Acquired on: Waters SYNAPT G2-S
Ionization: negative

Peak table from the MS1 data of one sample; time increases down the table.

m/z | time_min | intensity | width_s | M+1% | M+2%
602.778 | 11.30 | 1.4e2 | 41 | - | -
516.816 | 11.37 | 4.1e2 | 23 | - | -
606.871 | 11.37 | 3.2e2 | 59 | - | -
206.898 | 11.37 | 2.6e2 | 28 | - | -
476.837 | 11.37 | 2.5e2 | 84 | - | -
544.828 | 11.37 | 2.5e2 | 36 | - | -
773.800 | 11.37 | 2.0e2 | 40 | - | -
824.754 | 11.37 | 1.9e2 | 23 | - | -
510.793 | 11.37 | 1.5e2 | 52 | - | -
144.046 | 11.43 | 3.5e2 | 79 | - | -
814.771 | 11.43 | 3.0e2 | 84 | - | -
748.784 | 11.43 | 2.6e2 | 160 | - | -
213.037 | 11.43 | 1.8e2 | 28 | - | -
396.891 | 11.43 | 1.2e2 | 51 | - | -
774.787 | 11.49 | 3.6e2 | 148 | - | -
460.864 | 11.49 | 3.3e2 | 176 | - | -
554.855 | 11.49 | 3.1e2 | 76 | - | -
796.710 | 11.49 | 2.9e2 | 64 | - | -
780.733 | 11.49 | 2.8e2 | 67 | - | -
365.140 | 11.49 | 2.4e2 | 23 | - | -
805.738 | 11.49 | 2.3e2 | 23 | - | -
444.891 | 11.49 | 1.9e2 | 76 | - | -
698.776 | 11.49 | 1.6e2 | 59 | - | -
191.020 | 11.49 | 1.2e2 | 31 | - | -
710.756 | 11.57 | 3.1e2 | 36 | - | -
113.989 | 11.57 | 3.0e2 | 204 | - | -
738.748 | 11.57 | 2.4e2 | 100 | - | -
721.777 | 11.57 | 2.1e2 | 51 | - | -
832.794 | 11.57 | 1.9e2 | 21 | - | -
356.160 | 11.57 | 1.9e2 | 43 | - | -
810.699 | 11.57 | 1.4e2 | 43 | - | -
340.202 | 11.62 | 6.0e2 | 48 | - | -
220.955 | 11.62 | 3.1e2 | 51 | - | -
490.816 | 11.62 | 2.7e2 | 31 | - | -
836.692 | 11.62 | 2.1e2 | 64 | - | -
686.747 | 11.62 | 2.1e2 | 76 | - | -
822.706 | 11.62 | 1.9e2 | 21 | - | -
766.771 | 11.62 | 1.8e2 | 44 | - | -
265.939 | 11.62 | 1.6e2 | 24 | - | -
800.719 | 11.62 | 1.3e2 | 44 | - | -
500.844 | 11.70 | 9.3e2 | 36 | - | -
712.749 | 11.70 | 4.0e2 | 33 | - | -
848.733 | 11.70 | 3.3e2 | 36 | - | -
782.734 | 11.70 | 3.1e2 | 16 | - | -
296.889 | 11.70 | 2.2e2 | 123 | - | -
670.768 | 11.70 | 2.1e2 | 33 | - | -
278.971 | 11.70 | 1.9e2 | 64 | - | -
728.721 | 11.70 | 1.6e2 | 40 | - | -
209.079 | 11.76 | 4.3e2 | 92 | - | -
510.883 | 11.76 | 4.2e2 | 31 | - | -
128.035 | 11.76 | 3.5e2 | 44 | - | -
757.817 | 11.76 | 2.1e2 | 36 | - | -
137.892 | 11.76 | 1.6e2 | 92 | - | -
120.057 | 11.76 | 1.2e2 | 48 | - | -
364.873 | 11.84 | 4.1e2 | 36 | - | -
228.903 | 11.84 | 2.7e2 | 56 | - | -
754.728 | 11.84 | 2.2e2 | 77 | - | -
569.839 | 11.84 | 2.2e2 | 48 | - | -
637.821 | 11.84 | 1.7e2 | 95 | - | -
183.007 | 11.84 | 1.3e2 | 23 | - | -
491.358 | 11.90 | 3.7e2 | 87 | - | -
190.927 | 11.90 | 2.1e2 | 33 | - | -
309.174 | 11.95 | 3.6e2 | 44 | - | -
195.064 | 11.95 | 2.3e2 | 48 | - | -
313.163 | 11.95 | 1.4e2 | 28 | - | -
824.719 | 11.95 | 1.2e2 | 28 | - | -
584.796 | 12.03 | 4.5e2 | 44 | - | -
364.860 | 12.09 | 2.3e2 | 33 | - | -
381.230 | 12.17 | 7.0e2 | 35 | - | -
318.948 | 12.17 | 2.1e2 | 71 | - | -
183.015 | 12.17 | 2.1e2 | 28 | - | -
798.702 | 12.17 | 2.0e2 | 31 | - | -
489.275 | 12.17 | 1.9e2 | 36 | - | -
364.867 | 12.23 | 6.8e2 | 43 | - | -
626.788 | 12.23 | 5.5e2 | 67 | - | -
516.812 | 12.23 | 4.3e2 | 31 | - | -
271.064 | 12.23 | 3.6e2 | 112 | - | -
554.851 | 12.23 | 3.3e2 | 40 | - | -
690.830 | 12.23 | 3.1e2 | 40 | - | -
474.844 | 12.30 | 4.6e2 | 20 | - | -
239.067 | 12.30 | 3.0e2 | 56 | - | -
233.156 | 12.30 | 2.0e2 | 88 | - | -
168.990 | 12.30 | 1.8e2 | 28 | - | -
265.949 | 12.30 | 1.7e2 | 48 | - | -
558.799 | 12.36 | 4.4e2 | 84 | - | -
138.020 | 12.36 | 3.7e2 | 40 | - | -
196.024 | 12.36 | 3.6e2 | 112 | - | -
246.038 | 12.36 | 3.3e2 | 95 | - | -
100.926 | 12.36 | 3.0e2 | 43 | - | -
389.157 | 12.42 | 4.2e2 | 28 | - | -
154.947 | 12.42 | 3.4e2 | 67 | - | -
181.977 | 12.42 | 3.2e2 | 15 | - | -
448.827 | 12.42 | 2.5e2 | 49 | - | -
822.718 | 12.42 | 2.1e2 | 56 | - | -
278.971 | 12.42 | 2.0e2 | 61 | - | -
670.769 | 12.42 | 1.9e2 | 44 | - | -
277.068 | 12.42 | 1.5e2 | 24 | - | -
516.819 | 12.50 | 4.4e2 | 76 | - | -
612.810 | 12.50 | 3.6e2 | 79 | - | -
736.738 | 12.50 | 2.8e2 | 28 | - | -
244.977 | 12.50 | 2.7e2 | 135 | - | -
311.202 | 12.50 | 2.3e2 | 20 | - | -
197.991 | 12.50 | 2.2e2 | 79 | - | -
338.862 | 12.50 | 1.9e2 | 28 | - | -
818.740 | 12.50 | 1.7e2 | 43 | - | -
201.859 | 12.50 | 1.4e2 | 24 | - | -
213.015 | 12.56 | 7.1e2 | 115 | - | -
814.778 | 12.56 | 4.4e2 | 56 | - | -
337.203 | 12.56 | 2.5e2 | 31 | - | -
696.766 | 12.56 | 2.1e2 | 31 | - | -
180.923 | 12.56 | 2.0e2 | 28 | - | -
432.857 | 12.63 | 6.1e2 | 28 | - | -
334.922 | 12.63 | 3.4e2 | 31 | - | -
409.312 | 12.63 | 3.4e2 | 64 | - | -
622.847 | 12.63 | 3.2e2 | 48 | - | -
644.760 | 12.63 | 3.0e2 | 64 | - | -
594.834 | 12.63 | 2.4e2 | 31 | - | -
195.064 | 12.63 | 2.0e2 | 44 | - | -
417.894 | 12.69 | 2.0e2 | 23 | - | -
618.753 | 12.69 | 1.6e2 | 33 | - | -
235.020 | 12.69 | 1.4e2 | 36 | - | -
157.012 | 12.77 | 6.4e2 | 132 | - | -
338.866 | 12.77 | 4.4e2 | 15 | - | -
836.683 | 12.77 | 2.7e2 | 69 | - | -
844.753 | 12.77 | 2.6e2 | 20 | - | -
728.723 | 12.77 | 2.6e2 | 40 | - | -
356.160 | 12.77 | 2.0e2 | 40 | - | -
132.900 | 12.77 | 1.4e2 | 51 | - | -
220.954 | 12.83 | 4.1e2 | 51 | - | -
806.741 | 12.83 | 2.3e2 | 25 | - | -
492.810 | 12.83 | 2.3e2 | 67 | - | -
228.902 | 12.83 | 1.8e2 | 28 | - | -
292.986 | 12.89 | 3.5e2 | 112 | - | -
360.974 | 12.89 | 2.2e2 | 23 | - | -
279.163 | 12.96 | 9.7e2 | 31 | - | -
574.777 | 12.96 | 2.4e2 | 59 | - | -
780.779 | 12.96 | 1.8e2 | 40 | - | -
309.172 | 13.02 | 1.7e3 | 33 | 30 | -
137.024 | 13.02 | 3.9e2 | 256 | - | -
179.055 | 13.02 | 1.9e2 | 79 | - | -
309.174 | 13.10 | 2.0e3 | 31 | 25 | -
240.928 | 13.10 | 6.0e2 | 96 | - | -
121.029 | 13.10 | 4.9e2 | 40 | - | -
183.012 | 13.16 | 5.4e2 | 43 | - | -
353.200 | 13.16 | 2.0e2 | 25 | - | -
379.155 | 13.24 | 1.5e3 | 40 | 16 | -
321.209 | 13.24 | 1.3e3 | 28 | - | -
736.749 | 13.24 | 1.3e3 | 20 | - | -
293.178 | 13.24 | 1.2e3 | 64 | - | -
129.976 | 13.24 | 1.1e3 | 53 | - | -
790.763 | 13.24 | 9.8e2 | 20 | - | -
432.854 | 13.24 | 7.8e2 | 20 | - | -
425.257 | 13.24 | 6.2e2 | 23 | - | -
333.924 | 13.24 | 6.1e2 | 15 | - | -
752.725 | 13.24 | 5.3e2 | 23 | - | -
805.745 | 13.24 | 4.6e2 | 12 | - | -
515.129 | 13.24 | 4.6e2 | 20 | - | -
696.773 | 13.24 | 4.2e2 | 40 | - | -
822.707 | 13.24 | 4.2e2 | 16 | - | -
134.062 | 13.24 | 2.8e2 | 71 | - | -
323.167 | 13.24 | 2.7e2 | 24 | - | -
434.855 | 13.24 | 2.2e2 | 104 | - | -
348.894 | 13.30 | 2.3e3 | 28 | - | -
500.842 | 13.30 | 1.9e3 | 35 | - | -
652.789 | 13.30 | 1.7e3 | 15 | - | -
746.786 | 13.30 | 1.4e3 | 12 | - | -
325.184 | 13.30 | 1.2e3 | 60 | - | -
584.803 | 13.30 | 1.1e3 | 43 | - | -
196.947 | 13.30 | 1.0e3 | 35 | - | -
280.907 | 13.30 | 9.2e2 | 68 | - | -
526.853 | 13.30 | 8.9e2 | 24 | - | -
778.735 | 13.30 | 8.9e2 | 12 | - | -
638.815 | 13.30 | 8.6e2 | 15 | - | -
846.723 | 13.30 | 8.1e2 | 15 | - | -
401.911 | 13.30 | 7.8e2 | 20 | - | -
710.747 | 13.30 | 7.4e2 | 24 | - | -
334.920 | 13.30 | 7.4e2 | 20 | - | -
705.811 | 13.30 | 7.3e2 | 12 | - | -
474.839 | 13.30 | 7.2e2 | 56 | - | -
502.840 | 13.30 | 6.5e2 | 15 | - | -
820.712 | 13.30 | 6.5e2 | 20 | - | -
806.735 | 13.30 | 6.1e2 | 20 | - | -
738.751 | 13.30 | 6.0e2 | 17 | - | -
816.771 | 13.30 | 5.3e2 | 12 | - | -
254.905 | 13.30 | 5.2e2 | 71 | - | -
764.801 | 13.30 | 4.8e2 | 15 | - | -
832.747 | 13.30 | 4.8e2 | 15 | - | -
838.688 | 13.30 | 4.5e2 | 20 | - | -
560.800 | 13.30 | 4.5e2 | 23 | - | -
794.705 | 13.30 | 4.1e2 | 15 | - | -
351.218 | 13.30 | 3.5e2 | 32 | - | -
599.088 | 13.30 | 3.4e2 | 23 | - | -
586.803 | 13.30 | 3.3e2 | 15 | - | -
673.856 | 13.30 | 2.8e2 | 15 | - | -
797.760 | 13.30 | 2.7e2 | 32 | - | -
197.962 | 13.30 | 2.4e2 | 28 | - | -
817.744 | 13.30 | 2.3e2 | 28 | - | -
544.825 | 13.35 | 4.4e2 | 40 | - | -
134.865 | 13.35 | 3.5e2 | 89 | - | -
102.933 | 13.43 | 2.5e3 | 17 | - | -
114.989 | 13.43 | 8.4e2 | 28 | - | -
187.942 | 13.49 | 2.4e3 | 20 | - | -
132.868 | 13.49 | 2.1e3 | 21 | - | -
194.905 | 13.49 | 1.9e3 | 20 | - | -
150.915 | 13.49 | 1.2e3 | 31 | - | -
135.971 | 13.49 | 1.1e3 | 23 | - | -
136.863 | 13.49 | 1.1e3 | 20 | - | -
316.869 | 13.49 | 4.9e2 | 12 | - | -
326.186 | 13.49 | 3.0e2 | 28 | - | -
238.077 | 13.57 | 1.5e3 | 20 | 27 | -
173.871 | 13.57 | 1.4e3 | 16 | - | -
164.927 | 13.57 | 1.4e3 | 21 | - | -
245.067 | 13.57 | 1.3e3 | 20 | - | -
168.989 | 13.57 | 9.1e2 | 28 | - | -
287.610 | 13.57 | 5.4e2 | 20 | - | -
351.162 | 13.57 | 5.3e2 | 16 | - | -
246.074 | 13.63 | 1.6e3 | 20 | 31 | -
217.861 | 13.63 | 9.0e2 | 20 | - | -
149.994 | 13.63 | 5.7e2 | 28 | - | -
326.903 | 13.63 | 5.5e2 | 31 | - | -
375.842 | 13.63 | 3.7e2 | 36 | - | -
215.868 | 13.63 | 3.3e2 | 24 | - | -
492.770 | 13.63 | 2.3e2 | 43 | - | -
307.856 | 13.71 | 1.7e3 | 23 | - | -
167.919 | 13.71 | 1.1e3 | 28 | - | -
135.902 | 13.71 | 9.9e2 | 23 | - | -
482.809 | 13.71 | 8.6e2 | 28 | - | -
280.623 | 13.71 | 7.2e2 | 20 | - | -
258.916 | 13.71 | 5.6e2 | 23 | - | -
117.936 | 13.71 | 5.6e2 | 20 | - | -
605.755 | 13.71 | 4.7e2 | 20 | - | -
320.888 | 13.71 | 4.6e2 | 20 | - | -
339.827 | 13.71 | 4.3e2 | 23 | - | -
469.781 | 13.71 | 3.9e2 | 28 | - | -
391.841 | 13.71 | 3.7e2 | 28 | - | -
190.873 | 13.71 | 3.3e2 | 20 | - | -
394.890 | 13.71 | 3.2e2 | 41 | - | -
260.863 | 13.71 | 3.0e2 | 24 | - | -
660.710 | 13.71 | 2.9e2 | 12 | - | -
537.771 | 13.71 | 2.7e2 | 20 | - | -
634.764 | 13.71 | 2.7e2 | 28 | - | -
413.831 | 13.71 | 2.3e2 | 44 | - | -
262.858 | 13.76 | 2.4e3 | 23 | - | -
356.830 | 13.76 | 2.2e3 | 31 | - | -
207.931 | 13.76 | 1.6e3 | 39 | - | -
424.817 | 13.76 | 1.6e3 | 28 | 20 | -
289.885 | 13.76 | 1.5e3 | 67 | 27 | 47
263.866 | 13.76 | 1.3e3 | 28 | - | -
365.885 | 13.76 | 1.0e3 | 39 | - | -
350.857 | 13.76 | 1.0e3 | 33 | - | -
143.936 | 13.76 | 9.6e2 | 28 | - | -
218.868 | 13.76 | 8.6e2 | 24 | - | -
395.779 | 13.76 | 6.6e2 | 24 | - | -
418.846 | 13.76 | 6.5e2 | 24 | - | -
294.829 | 13.76 | 6.2e2 | 41 | - | -
233.930 | 13.76 | 6.2e2 | 36 | - | -
278.853 | 13.76 | 5.6e2 | 47 | - | -
211.908 | 13.76 | 5.0e2 | 39 | - | -
618.787 | 13.76 | 4.6e2 | 33 | - | -
162.934 | 13.76 | 4.2e2 | 36 | - | -
191.935 | 13.76 | 4.1e2 | 20 | - | -
416.846 | 13.76 | 3.9e2 | 28 | - | -
498.785 | 13.76 | 3.8e2 | 24 | - | -
459.828 | 13.76 | 3.8e2 | 72 | - | -
193.917 | 13.76 | 3.2e2 | 33 | - | -
410.811 | 13.76 | 3.1e2 | 36 | - | -
247.893 | 13.76 | 3.0e2 | 36 | - | -
197.903 | 13.76 | 2.7e2 | 39 | - | -
250.840 | 13.76 | 2.7e2 | 36 | - | -
591.722 | 13.76 | 2.3e2 | 20 | - | -
340.835 | 13.76 | 2.2e2 | 33 | - | -
348.860 | 13.76 | 2.0e2 | 20 | - | -
566.769 | 13.76 | 1.9e2 | 16 | - | -
401.832 | 13.76 | 1.9e2 | 20 | - | -
162.983 | 13.76 | 1.8e2 | 33 | - | -
199.941 | 13.76 | 1.7e2 | 31 | - | -
582.771 | 13.76 | 1.7e2 | 59 | - | -
279.862 | 13.76 | 1.5e2 | 36 | - | -
488.827 | 13.82 | 1.3e3 | 28 | - | -
149.908 | 13.82 | 8.7e2 | 43 | - | -
206.973 | 13.82 | 6.5e2 | 28 | - | -
161.926 | 13.82 | 6.3e2 | 28 | - | -
556.816 | 13.82 | 5.3e2 | 28 | - | -
357.828 | 13.82 | 4.7e2 | 24 | - | -
311.831 | 13.82 | 4.6e2 | 20 | - | -
439.886 | 13.82 | 4.1e2 | 36 | - | -
550.799 | 13.82 | 3.8e2 | 33 | - | -
437.848 | 13.82 | 3.7e2 | 20 | - | -
576.755 | 13.82 | 3.1e2 | 28 | - | -
178.978 | 13.82 | 3.0e2 | 39 | - | -
307.892 | 13.82 | 2.8e2 | 24 | - | -
346.840 | 13.82 | 2.3e2 | 28 | - | -
496.782 | 13.82 | 2.1e2 | 20 | - | -
216.874 | 13.82 | 1.6e2 | 28 | - | -
240.903 | 13.90 | 8.9e2 | 28 | - | -
492.804 | 13.90 | 6.3e2 | 39 | 29 | -
556.811 | 13.90 | 5.6e2 | 44 | - | -
271.875 | 13.90 | 4.6e2 | 60 | - | -
428.793 | 13.90 | 3.8e2 | 35 | - | -
273.866 | 13.90 | 3.4e2 | 21 | - | -
456.788 | 13.90 | 2.6e2 | 28 | - | -
422.822 | 13.90 | 2.4e2 | 47 | - | -
197.892 | 13.90 | 1.5e2 | 52 | - | -
624.801 | 13.96 | 4.1e2 | 33 | - | -
196.914 | 13.96 | 3.5e2 | 28 | - | -
309.869 | 13.96 | 2.1e2 | 47 | - | -
549.806 | 13.96 | 2.0e2 | 24 | - | -
486.831 | 13.96 | 2.0e2 | 44 | - | -
506.772 | 13.96 | 1.7e2 | 36 | - | -
339.864 | 14.04 | 3.5e2 | 31 | - | -
574.757 | 14.04 | 3.0e2 | 44 | - | -
152.923 | 14.04 | 2.8e2 | 39 | - | -
335.889 | 14.09 | 2.4e2 | 24 | - | -
275.908 | 14.09 | 1.8e2 | 33 | - | -
330.876 | 14.09 | 1.2e2 | 44 | - | -
511.851 | 14.17 | 2.3e2 | 36 | - | -
152.895 | 14.23 | 1.2e2 | 55 | - | -
387.828 | 14.23 | 1.2e2 | 56 | - | -
164.896 | 14.23 | 1.1e2 | 23 | - | -
357.833 | 14.28 | 1.7e2 | 31 | - | -
241.883 | 14.36 | 5.9e2 | 51 | - | -
531.753 | 14.36 | 1.7e2 | 23 | - | -
273.889 | 14.42 | 1.1e2 | 39 | - | -
303.912 | 14.50 | 1.7e2 | 31 | - | -
322.903 | 14.55 | 2.7e2 | 55 | - | -
495.842 | 14.63 | 1.4e2 | 28 | - | -
